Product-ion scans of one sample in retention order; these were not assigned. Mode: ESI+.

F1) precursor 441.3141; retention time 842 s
80.0496 237
89.0607 999

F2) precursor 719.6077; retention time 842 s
356.3046 27
384.3244 114
385.3298 244
401.3560 64
401.3712 26
402.3568 209
666.5983 999
684.5692 27
684.5941 50
684.6230 68
702.6166 413
702.6575 65
705.5961 53
705.6345 37
719.6024 599

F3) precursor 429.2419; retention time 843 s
59.0521 31
116.0846 15
116.9682 73
195.0327 152
371.1507 52
387.2413 27
429.2480 999

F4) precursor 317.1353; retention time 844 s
107.0822 973
112.8929 999

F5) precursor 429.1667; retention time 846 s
80.9453 96
98.9171 107
100.0787 71
102.1264 162
117.0879 39
134.9805 125
147.0756 173
195.0280 150
195.0398 200
341.0228 528
371.1396 275
429.1630 999

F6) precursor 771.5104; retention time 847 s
176.9931 24
195.0031 146
577.5265 27
599.4725 25
599.5075 64
703.6215 72
705.5465 46
721.5440 22
721.5812 27
723.5659 195
723.6066 38
723.6238 27
724.5817 27
725.4108 22
725.5841 999
725.6675 33
771.5011 928

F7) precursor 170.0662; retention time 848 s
66.0208 130
68.9839 999
84.9617 37
85.0341 21
86.9938 340
110.0093 184
128.9941 64
129.0391 33

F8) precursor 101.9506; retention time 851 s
41.0427 155
42.0365 93
43.0221 322
43.0559 131
44.0167 76
55.9583 999
56.9637 22
57.9388 22
58.0670 119
60.0458 116
60.9563 56
71.9532 530
72.9385 98
74.0962 37
101.9503 309

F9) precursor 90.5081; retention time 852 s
40.0207 39
41.0296 70
55.9358 105
56.9684 60
57.9363 999
72.9368 54
81.9376 186
82.9333 23
83.9382 208
84.9447 29

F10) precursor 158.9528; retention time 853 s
55.9367 226
56.9454 471
57.9365 982
67.9352 53
70.9421 54
70.9566 114
71.9304 471
72.9383 163
76.9333 126
82.9794 58
84.9603 103
96.9645 48
98.9611 999
100.9299 80
112.9566 136
112.9836 68
114.9828 77
114.9882 34
126.9664 161
128.9549 54

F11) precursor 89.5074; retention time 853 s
43.0222 34
54.9379 23
55.9372 375
68.9963 45
71.9309 52
72.9392 147
78.0019 25
80.9387 35
81.9391 999
82.9386 46
82.9984 48

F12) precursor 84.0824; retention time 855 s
40.0229 24
41.0332 63
41.0437 172
42.0373 999
43.0574 208
53.0052 31
56.0490 29
57.9380 466
68.0533 21

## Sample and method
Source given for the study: unidentified soil organisms
Instrument: TripleTOF 5600
This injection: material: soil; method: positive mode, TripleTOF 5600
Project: Nitrogen deposition soil samples
MassIVE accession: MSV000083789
